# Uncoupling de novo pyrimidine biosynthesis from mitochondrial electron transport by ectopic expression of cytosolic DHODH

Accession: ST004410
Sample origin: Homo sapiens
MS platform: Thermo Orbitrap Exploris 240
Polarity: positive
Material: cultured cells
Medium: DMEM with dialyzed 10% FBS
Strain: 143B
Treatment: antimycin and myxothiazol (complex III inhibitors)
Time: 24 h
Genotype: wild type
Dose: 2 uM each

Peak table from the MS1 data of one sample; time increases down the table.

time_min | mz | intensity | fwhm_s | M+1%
17.76 | 324.217 | 2.3e5 | 16 | 21
17.78 | 228.196 | 2.9e5 | 54 | -
17.78 | 275.175 | 2.7e5 | 18 | 19
17.78 | 149.023 | 2.3e5 | 16 | -
17.78 | 410.041 | 1.1e5 | 108 | -
17.78 | 209.154 | 9.6e4 | 37 | -
17.78 | 254.248 | 9.6e4 | 16 | -
17.78 | 752.569 | 8.4e4 | 8 | -
17.80 | 231.186 | 1.3e5 | 19 | -
17.80 | 258.243 | 1.2e5 | 16 | -
17.80 | 182.118 | 9.3e4 | 27 | -
17.80 | 752.611 | 7.9e4 | 3 | -
17.81 | 272.258 | 2.7e5 | 30 | 18
17.86 | 247.181 | 8.2e4 | 15 | -
17.87 | 371.316 | 1.1e5 | 32 | 32
17.89 | 220.170 | 8.1e4 | 19 | -
17.89 | 280.873 | 8.1e4 | 67 | -
17.90 | 391.284 | 8.5e4 | 21 | -
17.98 | 419.316 | 1.1e5 | 26 | 35
18.02 | 104.071 | 9.1e5 | 43 | -
18.02 | 340.894 | 1.1e5 | 76 | -
18.02 | 663.454 | 1.0e5 | 37 | -
18.03 | 171.113 | 1.3e6 | 38 | -
18.03 | 111.092 | 1.5e5 | 111 | -
18.05 | 680.481 | 1.7e5 | 42 | 51
18.06 | 708.512 | 1.1e5 | 39 | -
18.09 | 338.342 | 6.1e5 | 19 | 23
18.11 | 310.191 | 1.6e5 | 21 | -
18.11 | 383.400 | 1.2e5 | 17 | -
18.13 | 202.922 | 9.7e4 | 99 | -
18.16 | 85.076 | 1.4e5 | 4 | -
18.16 | 103.087 | 1.1e5 | 4 | -
18.16 | 362.876 | 8.2e4 | 60 | -
18.27 | 113.107 | 2.9e5 | 126 | -
18.28 | 100.112 | 1.2e5 | 493 | -
18.35 | 72.081 | 2.3e5 | 172 | -
18.36 | 74.096 | 7.9e5 | 39 | -
18.41 | 194.085 | 6.0e5 | 10 | -
18.43 | 128.954 | 6.8e5 | 45 | -
18.54 | 194.085 | 5.4e5 | 42 | -
18.67 | 128.954 | 6.5e5 | 9 | -
18.67 | 88.076 | 2.6e5 | 363 | -
18.68 | 186.912 | 1.2e5 | 108 | -
18.73 | 171.113 | 9.9e5 | 5 | -
18.78 | 171.113 | 9.9e5 | 6 | -
18.80 | 187.126 | 1.6e5 | 499 | -
18.81 | 104.071 | 7.4e5 | 9 | -
18.81 | 115.123 | 3.4e5 | 155 | -
18.81 | 226.904 | 9.7e4 | 162 | -
18.84 | 128.954 | 6.5e5 | 10 | -
18.89 | 85.076 | 2.2e5 | 4 | -
18.89 | 103.087 | 1.2e5 | 4 | -
18.93 | 171.113 | 9.4e5 | 6 | -
18.96 | 315.301 | 3.6e5 | 36 | 19
18.99 | 171.113 | 8.9e5 | 8 | -
18.99 | 104.071 | 7.1e5 | 10 | -
18.99 | 85.076 | 2.4e5 | 4 | -
18.99 | 103.087 | 1.4e5 | 4 | -
18.99 | 98.071 | 1.0e5 | 4 | -
19.06 | 85.076 | 2.6e5 | 4 | -
19.06 | 103.087 | 1.4e5 | 4 | -
19.07 | 171.149 | 5.1e5 | 180 | -
19.12 | 85.076 | 3.4e5 | 4 | -
19.12 | 103.087 | 2.0e5 | 4 | -
19.12 | 98.071 | 1.2e5 | 4 | -
19.14 | 274.910 | 1.9e5 | 215 | -
19.19 | 85.076 | 2.6e5 | 4 | -
19.19 | 103.087 | 1.3e5 | 4 | -
19.19 | 98.071 | 8.1e4 | 4 | -
19.22 | 128.954 | 6.6e5 | 46 | -
19.23 | 171.113 | 8.4e5 | 9 | -
19.23 | 104.071 | 6.3e5 | 7 | -
19.23 | 194.085 | 4.3e5 | 4 | -
19.31 | 184.181 | 1.4e5 | 163 | -
19.45 | 143.154 | 8.6e4 | 225 | -
19.49 | 171.113 | 7.1e5 | 4 | -
19.53 | 104.071 | 5.8e5 | 18 | -
19.56 | 212.095 | 1.3e6 | 10 | -
19.66 | 194.085 | 3.9e5 | 18 | -
19.69 | 171.113 | 6.9e5 | 4 | -
19.75 | 128.954 | 6.3e5 | 26 | -
19.90 | 85.076 | 5.3e5 | 4 | -
19.90 | 103.087 | 2.1e5 | 4 | -
19.90 | 98.071 | 1.4e5 | 4 | -
20.01 | 85.076 | 8.3e5 | 4 | -
20.01 | 103.087 | 3.4e5 | 4 | -
20.01 | 98.071 | 2.1e5 | 4 | -
20.08 | 194.085 | 3.5e5 | 9 | -
20.14 | 85.076 | 2.8e5 | 4 | -
20.14 | 103.087 | 9.8e4 | 4 | -
20.16 | 104.071 | 6.0e5 | 19 | -
20.23 | 171.113 | 7.6e5 | 25 | -
20.27 | 194.085 | 3.6e5 | 12 | -
20.32 | 212.095 | 1.3e6 | 43 | -
20.39 | 85.076 | 3.7e5 | 4 | -
20.39 | 98.071 | 1.8e5 | 4 | -
20.39 | 103.087 | 1.6e5 | 4 | -
20.48 | 171.113 | 1.0e6 | 10 | -
20.48 | 194.085 | 3.9e5 | 13 | -
20.63 | 212.095 | 1.3e6 | 4 | -
